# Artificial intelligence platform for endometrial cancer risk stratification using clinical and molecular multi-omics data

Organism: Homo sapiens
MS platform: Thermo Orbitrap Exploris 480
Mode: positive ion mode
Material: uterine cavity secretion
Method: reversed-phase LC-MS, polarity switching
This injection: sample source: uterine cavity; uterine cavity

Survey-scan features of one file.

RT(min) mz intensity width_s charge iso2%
10.56 792.589 2.5e6 13 1 -
10.56 607.508 7.2e5 3 - -
10.57 89.955 1.6e6 5 - -
10.57 770.568 1.4e6 13 1 -
10.57 88.115 6.7e5 15 - -
10.58 89.843 2.8e6 7 - -
10.58 866.637 1.7e6 13 - -
10.58 939.713 1.0e6 5 1 -
10.60 925.699 2.1e6 5 1 -
10.60 83.060 1.5e6 17 - -
10.60 816.589 1.1e6 11 1 -
10.60 131.154 9.1e5 16 - -
10.60 846.540 8.3e5 5 - -
10.61 913.699 3.8e6 5 1 19
10.61 744.553 2.9e6 6 1 21
10.62 899.684 6.6e6 5 1 17
10.63 86.953 8.0e6 9 - -
10.63 87.064 4.1e6 9 - -
10.63 116.143 4.1e6 22 1 -
10.63 820.526 3.1e6 5 1 15
10.63 820.687 1.4e6 4 1 -
10.63 87.176 1.2e6 9 - -
10.63 794.671 1.1e6 4 - -
10.64 133.135 1.5e6 17 - -
10.64 115.123 9.1e5 19 - -
10.66 790.574 5.3e6 9 1 -
10.67 132.134 7.1e6 5 - -
10.68 840.622 6.6e6 11 1 19
10.68 132.146 9.4e5 13 - -
10.68 160.170 8.7e5 13 - -
10.68 77.079 8.6e5 13 - -
10.70 75.055 5.9e6 34 - -
10.70 144.175 1.9e6 19 - -
10.70 172.170 8.2e5 15 - -
10.70 134.142 7.9e5 11 - -
10.71 102.123 5.2e6 15 - -
10.71 117.139 2.9e6 11 - -
10.71 103.125 2.7e6 17 - -
10.71 157.170 2.6e6 86 - -
10.71 103.134 1.5e6 23 - -
10.71 126.128 1.1e6 14 - -
10.71 133.144 9.7e5 21 - -
10.71 134.100 6.9e5 11 - -
10.72 89.116 9.1e6 17 - -
10.72 101.107 2.2e6 22 - -
10.72 766.574 2.0e6 7 1 -
10.73 114.128 4.8e6 16 - -
10.73 74.096 4.3e6 12 - -
10.73 144.138 3.0e6 21 - -
10.73 742.537 2.2e6 6 - -
10.73 115.136 2.0e6 19 - -
10.73 104.134 1.5e6 15 - -
10.73 867.640 1.2e6 10 - -
10.73 87.092 1.1e6 14 - -
10.74 75.055 6.9e6 12 - -
10.74 804.551 6.2e6 10 1 -
10.74 101.120 3.9e6 18 - -
10.74 130.159 2.2e6 25 - -
10.74 117.102 1.9e6 16 - -
10.74 98.097 1.7e6 17 - -
10.74 119.120 1.6e6 15 - -
10.74 623.503 7.8e5 8 - -
10.74 800.590 7.7e5 3 - -
10.74 831.570 7.4e5 11 - -
10.75 277.285 2.4e6 11 - -
10.75 601.518 1.6e6 5 - -
10.75 275.269 1.3e6 13 - -
10.75 764.521 8.1e5 7 - -
10.76 289.285 1.1e6 11 - -
10.77 221.222 3.4e6 7 - -
10.77 341.305 1.1e6 4 - -
10.77 346.009 7.9e5 3 - -
10.78 344.059 1.5e6 5 - -
10.78 526.313 1.4e6 7 - -
10.78 83.086 7.6e5 22 - -
10.79 107.967 1.8e6 4 - -
10.79 315.080 7.2e5 3 - -
10.81 713.551 2.0e6 4 - -
10.81 669.525 1.8e6 4 - -
10.81 801.605 1.5e6 5 - -
10.81 548.295 1.1e6 8 - -
10.81 603.022 9.4e5 7 - -
10.82 892.655 9.6e6 3 1 -
10.82 452.394 9.4e6 4 1 -
10.82 633.454 9.4e6 3 1 -
10.82 545.402 8.5e6 3 1 -
10.82 721.506 7.7e6 3 - -
10.82 435.368 5.4e6 4 1 -
10.82 479.394 5.2e6 4 1 -
10.82 524.371 5.1e6 5 1 -
10.82 477.359 5.0e6 3 2 -
10.82 567.446 4.3e6 4 - -
10.82 523.420 4.2e6 4 1 -
10.82 433.333 2.3e6 3 - -
10.82 655.498 2.1e6 4 - -
10.82 597.468 2.1e6 3 - -
10.82 553.442 2.0e6 5 - -
10.82 74.726 1.8e6 5 - -
10.82 897.611 1.7e6 3 - -
10.82 283.175 1.6e6 9 - -
